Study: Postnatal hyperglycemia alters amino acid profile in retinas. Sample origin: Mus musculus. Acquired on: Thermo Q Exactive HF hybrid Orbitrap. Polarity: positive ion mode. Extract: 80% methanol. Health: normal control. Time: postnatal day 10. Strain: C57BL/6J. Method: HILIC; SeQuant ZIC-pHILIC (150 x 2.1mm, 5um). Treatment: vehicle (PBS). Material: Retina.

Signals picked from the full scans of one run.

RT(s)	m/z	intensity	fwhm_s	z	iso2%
407	136.8520	4.6e4	10	-	-
407	387.2010	4.5e4	11	-	-
407	93.0704	3.8e4	12	-	-
407	341.1921	3.5e4	6	-	-
408	137.1031	3.1e5	10	-	-
408	303.1216	2.9e5	15	-	-
408	217.1397	1.2e5	16	-	-
408	190.0859	1.1e5	19	-	-
408	227.1386	9.4e4	48	-	-
408	169.0843	9.1e4	15	-	-
408	212.1512	8.8e4	33	-	-
408	158.0897	6.5e4	16	-	-
408	247.0921	4.7e4	6	-	-
408	876.1174	4.7e4	17	-	-
408	100.5290	4.4e4	15	-	-
408	425.0791	4.2e4	6	-	-
410	246.1332	2.8e5	19	-	-
410	128.1014	2.5e5	19	-	-
410	159.0634	2.2e5	29	-	-
410	302.2190	1.4e5	13	-	-
410	295.1564	1.2e5	23	-	-
410	176.9995	9.4e4	10	-	-
410	152.1073	8.1e4	15	-	-
410	277.1835	6.3e4	13	-	-
410	353.4240	6.1e4	25	-	-
410	279.2468	4.7e4	11	-	-
411	311.1481	3.8e5	14	-	-
411	302.0314	1.0e5	13	-	-
411	295.1590	9.7e4	15	-	-
411	140.0792	9.3e4	19	-	-
411	138.0292	6.7e4	26	-	-
413	294.9752	1.3e5	24	-	-
413	307.1508	1.2e5	23	-	-
413	136.6056	1.1e5	22	-	-
413	137.4873	1.0e5	22	-	-
413	313.1488	8.2e4	12	-	-
413	461.6154	6.6e4	16	-	-
413	292.0572	5.5e4	16	-	-
413	78.2664	4.6e4	22	-	-
413	312.2514	3.3e4	11	-	-
414	166.0466	3.7e5	8	-	-
414	162.0759	3.6e5	22	-	-
414	136.8514	1.2e5	5	-	-
414	115.4038	7.6e4	14	-	-
414	279.2513	6.9e4	19	-	-
414	628.3136	6.5e4	23	-	-
414	904.7653	6.4e4	24	-	-
414	186.9365	6.0e4	9	-	-
414	157.0776	5.3e4	26	-	-
414	129.1312	5.1e4	16	-	-
414	88.3558	4.8e4	19	-	-
414	78.2674	4.7e4	18	-	-
414	466.0981	4.6e4	13	-	-
414	100.5294	4.3e4	17	-	-
414	69.8121	3.9e4	21	-	-
415	296.0630	3.8e5	23	-	-
415	94.0405	2.2e5	20	-	-
415	370.1151	2.1e5	23	-	-
415	567.1432	2.1e5	13	1	-
415	239.9936	1.9e5	21	-	-
415	158.9909	1.8e5	17	-	-
415	302.0281	9.6e4	17	-	-
415	259.1471	4.5e4	17	-	-
415	232.0634	4.3e4	26	-	-
415	72.0815	4.0e4	62	-	-
415	129.0662	3.3e4	15	-	-
417	311.0396	3.2e5	24	1	-
417	160.0615	1.2e5	24	-	-
417	135.0666	8.5e4	16	-	-
417	120.0658	7.3e4	24	-	-
417	100.0762	6.8e4	11	-	-
418	274.0808	3.7e5	16	1	-
418	138.0778	2.8e5	23	-	-
418	137.4903	1.7e5	9	-	-
418	201.0518	7.7e4	19	-	-
418	138.0719	7.3e4	21	-	-
418	904.7792	6.2e4	14	-	-
418	353.4281	5.3e4	13	-	-
418	876.5181	5.1e4	23	-	-
418	213.0945	4.5e4	16	-	-
418	120.0194	3.6e4	6	-	-
418	548.1842	3.5e4	9	-	-
419	160.0246	2.4e5	31	-	-
419	137.0655	2.0e5	26	-	-
419	273.1646	9.3e4	19	-	-
419	136.9999	8.4e4	20	-	-
419	137.0929	8.3e4	19	-	-
419	137.0900	7.8e4	18	-	-
419	137.0880	7.6e4	13	-	-
419	224.0379	7.6e4	14	-	-
419	136.6064	7.5e4	11	-	-
419	137.0021	6.6e4	18	-	-
419	137.1906	6.1e4	22	-	-
419	180.1591	4.8e4	26	-	-
419	120.0389	4.6e4	19	-	-
419	88.3565	4.0e4	12	-	-
419	100.5301	3.4e4	12	-	-
420	136.6029	2.0e5	9	-	-
420	137.0676	1.7e5	16	-	-
420	137.0256	1.6e5	16	-	-
